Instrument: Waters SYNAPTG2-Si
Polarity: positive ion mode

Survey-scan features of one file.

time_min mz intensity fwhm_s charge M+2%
8.89 371.237 2.2e3 26 - -
8.89 427.255 2.1e3 7 - -
8.89 369.192 1.9e3 9 - -
8.89 361.273 1.6e3 8 - -
8.89 321.204 1.5e3 5 - -
8.91 257.212 1.2e4 8 - -
8.91 265.216 4.7e3 32 - -
8.91 393.298 2.5e3 23 - -
8.91 383.282 2.3e3 16 - -
8.91 332.286 2.2e3 19 - -
8.91 401.221 2.0e3 29 - -
8.91 413.219 1.9e3 9 - -
8.91 431.227 1.8e3 6 - -
8.91 213.153 1.7e3 4 - -
8.91 351.292 1.7e3 19 - -
8.91 451.312 1.7e3 7 - -
8.91 511.388 1.6e3 12 - -
8.92 279.232 1.0e4 26 - -
8.92 369.128 5.3e3 9 - -
8.92 319.227 4.9e3 13 - -
8.92 572.437 3.1e3 9 - -
8.92 353.312 2.3e3 14 - -
8.92 229.145 2.3e3 13 - -
8.92 325.273 2.0e3 20 - -
8.92 429.302 1.7e3 5 - -
8.92 273.218 1.6e3 11 - -
8.92 329.161 1.5e3 5 - -
8.92 469.353 1.5e3 9 - -
8.94 484.386 1.1e4 5 - -
8.94 528.413 6.1e3 6 - -
8.94 217.195 6.0e3 32 - -
8.94 267.233 4.3e3 37 - -
8.94 298.280 3.9e3 16 - -
8.94 305.246 3.2e3 35 - -
8.94 205.195 3.1e3 40 - -
8.94 325.175 3.1e3 5 - -
8.94 293.247 2.8e3 31 - -
8.94 231.171 2.4e3 10 - -
8.94 259.204 2.3e3 10 - -
8.94 491.375 2.3e3 27 - -
8.94 576.411 2.2e3 5 - -
8.94 339.214 2.1e3 10 - -
8.94 391.319 2.0e3 15 - -
8.94 388.260 1.9e3 21 - -
8.96 323.256 1.1e4 10 - -
8.96 283.264 9.6e3 13 - -
8.96 401.288 9.5e3 6 1 -
8.96 285.279 6.0e3 23 - -
8.96 283.226 6.0e3 35 - -
8.96 445.316 4.7e3 5 - -
8.96 423.334 4.7e3 11 - -
8.96 315.234 4.3e3 12 - -
8.96 467.364 2.9e3 7 - -
8.96 367.322 2.8e3 18 - -
8.96 490.372 2.7e3 5 - -
8.96 399.277 2.7e3 5 - -
8.96 532.389 2.2e3 14 - -
8.96 251.237 2.1e3 36 - -
8.96 256.297 2.0e3 10 - -
8.96 393.261 1.9e3 16 - -
8.96 305.166 1.7e3 11 - -
8.98 245.227 6.5e3 22 - -
8.98 352.308 5.7e3 5 - -
8.98 235.242 4.0e3 8 - -
8.98 270.278 2.7e3 6 - -
8.98 239.134 2.7e3 14 - -
8.98 263.199 2.2e3 15 - -
8.98 441.279 2.1e3 10 - -
8.98 427.309 2.0e3 13 - -
8.98 333.278 2.0e3 13 - -
8.98 341.156 1.6e3 12 - -
8.99 363.221 8.2e3 7 - -
8.99 524.364 5.9e3 7 - -
8.99 546.380 4.4e3 4 - -
8.99 171.140 4.0e3 4 - -
8.99 502.852 3.1e3 6 - -
8.99 568.391 2.8e3 4 - -
8.99 371.103 2.5e3 12 - -
8.99 515.849 2.4e3 5 - -
8.99 313.164 2.0e3 15 - -
8.99 151.075 1.5e3 9 - -
8.99 381.193 1.5e3 11 - -
9.01 395.272 8.3e3 18 - -
9.01 307.227 8.0e3 14 - -
9.01 480.337 6.7e3 7 2 -
9.01 458.324 6.3e3 6 - -
9.01 436.312 4.9e3 7 - -
9.01 261.186 4.7e3 8 - -
9.01 227.200 4.0e3 31 - -
9.01 568.342 3.4e3 6 - -
9.01 493.837 3.2e3 5 - -
9.01 494.332 3.1e3 6 - -
9.01 363.293 3.0e3 15 - -
9.01 265.214 2.7e3 8 - -
9.01 323.293 2.6e3 17 - -
9.01 187.148 2.3e3 67 - -
9.01 349.305 2.1e3 12 - -
9.01 385.300 1.8e3 9 - -
9.01 388.255 1.8e3 8 - -
9.01 437.323 1.7e3 6 - -
9.01 217.158 1.5e3 8 - -
9.04 250.087 5.0e3 5 - -
9.04 544.342 2.9e3 6 - -
9.04 349.311 2.6e3 32 - -
9.04 549.417 2.5e3 11 - -
9.04 237.187 2.0e3 7 - -
9.04 484.282 2.0e3 12 - -
9.04 321.282 2.0e3 24 - -
9.04 365.231 1.9e3 54 - -
9.04 465.321 1.8e3 12 - -
9.04 437.290 1.7e3 10 - -
9.04 437.360 1.7e3 12 - -
9.04 433.332 1.7e3 5 - -
9.04 367.178 1.6e3 23 - -
9.04 471.262 1.5e3 7 - -
9.06 590.429 9.7e3 6 - -
9.06 552.509 7.7e3 36 - -
9.06 280.264 3.3e3 5 - -
9.06 503.375 3.0e3 7 - -
9.06 425.289 2.9e3 13 - -
9.06 241.148 2.7e3 24 - -
9.06 227.173 2.6e3 25 - -
9.06 393.334 2.1e3 11 - -
9.06 370.294 2.0e3 6 - -
9.06 385.222 1.9e3 10 - -
9.06 390.320 1.8e3 12 - -
9.06 431.229 1.7e3 7 - -
9.07 458.349 8.0e3 8 - -
9.07 463.308 3.9e3 12 - -
9.07 529.380 3.5e3 8 - -
9.07 507.337 3.2e3 9 - -
9.07 381.337 3.2e3 12 - -
9.07 309.172 2.8e3 27 - -
9.07 213.149 2.6e3 42 - -
9.07 295.155 2.4e3 25 - -
9.07 551.361 2.4e3 10 - -
9.07 371.320 2.3e3 19 - -
9.07 315.190 2.3e3 7 - -
9.07 268.269 2.2e3 11 - -
9.07 345.264 2.2e3 9 - -
9.07 573.405 2.0e3 5 - -
9.07 440.251 1.5e3 6 - -
9.09 413.286 9.8e3 26 - -
9.09 570.358 4.9e3 6 - -
9.09 168.977 4.3e3 7 - -
9.09 323.249 3.6e3 6 - -
9.09 251.167 2.7e3 19 - -
9.09 520.342 2.4e3 6 - -
9.09 399.317 2.2e3 7 - -
9.09 429.255 2.1e3 27 - -
9.09 311.220 1.9e3 17 - -
9.09 233.158 1.6e3 8 - -
9.09 442.265 1.6e3 10 - -
9.09 351.184 1.4e3 10 - -
9.09 260.160 1.4e3 9 - -
9.11 485.355 3.8e3 5 - -
9.11 301.296 2.7e3 8 - -
9.11 399.274 2.6e3 8 - -
9.11 300.646 2.6e3 76 - -
9.11 323.187 2.5e3 18 - -
9.11 502.349 2.1e3 6 - -
9.11 339.215 2.0e3 7 - -
9.11 233.153 1.9e3 48 - -
9.11 369.303 1.7e3 5 - -
9.11 323.153 1.7e3 21 - -
9.11 417.215 1.4e3 17 - -
9.12 463.345 3.9e3 7 - -
9.12 497.280 2.7e3 17 - -
9.12 171.140 2.6e3 6 - -
9.12 371.230 2.4e3 20 - -
9.12 439.373 2.3e3 6 - -
9.12 299.221 1.9e3 7 - -
9.12 249.257 1.8e3 21 - -
9.12 379.240 1.8e3 14 - -
9.12 361.307 1.8e3 6 - -
9.12 307.157 1.6e3 13 - -
9.12 247.206 1.6e3 14 - -
9.14 243.233 7.3e3 7 - -
9.14 420.331 3.5e3 6 - -
9.14 455.335 2.5e3 12 - -
9.14 507.368 2.5e3 5 - -
9.14 249.154 2.0e3 9 - -
9.14 363.176 2.0e3 8 - -
9.14 327.296 1.9e3 6 - -
9.14 370.264 1.9e3 9 - -
9.14 399.236 1.9e3 15 - -
9.14 330.272 1.8e3 16 - -
9.16 411.310 2.4e3 36 - -
9.16 239.163 2.0e3 31 - -
9.16 473.238 1.6e3 11 - -
9.16 231.134 1.5e3 9 - -
9.18 219.211 6.6e3 13 - -
9.18 242.248 3.8e3 7 - -
9.18 377.232 3.7e3 7 - -
9.18 255.160 2.7e3 24 - -
9.18 539.416 2.4e3 5 - -
9.18 561.401 2.3e3 7 - -
9.18 421.365 2.0e3 15 - -
9.18 457.244 1.8e3 13 - -
9.18 329.161 1.7e3 7 - -
